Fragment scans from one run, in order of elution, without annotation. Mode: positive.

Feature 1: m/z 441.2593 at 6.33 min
89.0590 (4), 122.0633 (4), 159.1144 (7), 171.0935 (4), 247.0755 (4), 281.0819 (5), 388.0311 (4), 438.7508 (5), 439.2666 (8), 441.2646 (100)

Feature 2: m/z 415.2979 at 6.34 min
89.0583 (6), 279.9687 (4), 282.2745 (4), 297.2763 (12), 298.2787 (5), 319.2047 (4), 333.2974 (6), 342.1834 (4), 373.1650 (4), 415.3022 (100)

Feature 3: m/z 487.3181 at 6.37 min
159.1245 (5), 177.1123 (5), 261.1350 (5), 287.1438 (6), 419.1749 (6), 425.1894 (5), 463.2737 (5), 475.2396 (5), 485.2880 (23), 487.3246 (100)

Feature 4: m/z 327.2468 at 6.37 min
97.1046 (83), 100.0747 (96), 123.1122 (81), 156.1434 (93), 169.0327 (87), 217.2015 (100), 254.2504 (87), 257.0760 (91), 275.1482 (87), 285.2904 (99)

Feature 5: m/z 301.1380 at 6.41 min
109.1038 (5), 154.9991 (5), 160.9903 (5), 183.1597 (5), 205.8382 (5), 259.1801 (7), 268.1418 (6), 280.0985 (6), 299.3498 (14), 301.1422 (100)

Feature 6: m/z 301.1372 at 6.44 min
99.0737 (6), 104.0699 (6), 109.0995 (6), 138.1299 (6), 155.1773 (6), 199.0645 (6), 277.1481 (6), 283.2614 (10), 299.3450 (10), 301.1412 (100)

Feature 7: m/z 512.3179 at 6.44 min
133.0984 (11), 213.1110 (8), 227.1241 (8), 272.1906 (7), 273.8448 (8), 292.2245 (7), 394.2379 (7), 434.2596 (12), 509.3652 (8), 512.3231 (100)

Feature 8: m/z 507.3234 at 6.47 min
173.0800 (2), 200.1046 (3), 249.1472 (2), 379.1548 (2), 397.1669 (3), 421.2110 (3), 421.2227 (3), 469.2874 (2), 505.3037 (2), 507.3279 (100)

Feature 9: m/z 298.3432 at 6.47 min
95.0831 (11), 109.0988 (7), 137.1339 (7), 155.1468 (10), 169.1215 (18), 181.1608 (7), 279.1694 (7), 279.2310 (29), 280.2333 (9), 298.3463 (100)

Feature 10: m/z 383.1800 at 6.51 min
142.9390 (21), 240.1518 (7), 297.2787 (10), 324.3262 (31), 325.3386 (6), 338.3358 (7), 341.2074 (11), 365.1999 (6), 381.2450 (10), 383.1844 (100)

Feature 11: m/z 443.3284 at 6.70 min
295.1944 (7), 309.2802 (18), 310.2743 (6), 331.2162 (3), 385.2939 (5), 403.1828 (4), 421.1913 (10), 423.1794 (3), 423.2238 (7), 443.3321 (100)

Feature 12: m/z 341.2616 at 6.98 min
121.0977 (74), 130.0486 (67), 163.0778 (64), 203.0294 (61), 214.0216 (85), 216.9373 (64), 318.8172 (70), 320.2402 (67), 339.2443 (100), 339.3777 (85)

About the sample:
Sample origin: Homo sapiens
MS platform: maXis
Study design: Molecular traces left on hands and phones were sampled from volunteers, repeated 4 months after a first collection. The study asks how stable personal skin and lifestyle chemistry is on hands and phones over time.
Sample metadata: method: maXis Impact, ESI positive; time: 4 months after first collection (Time2); extract: ethanol-water (1:1); material: hand skin swab
Data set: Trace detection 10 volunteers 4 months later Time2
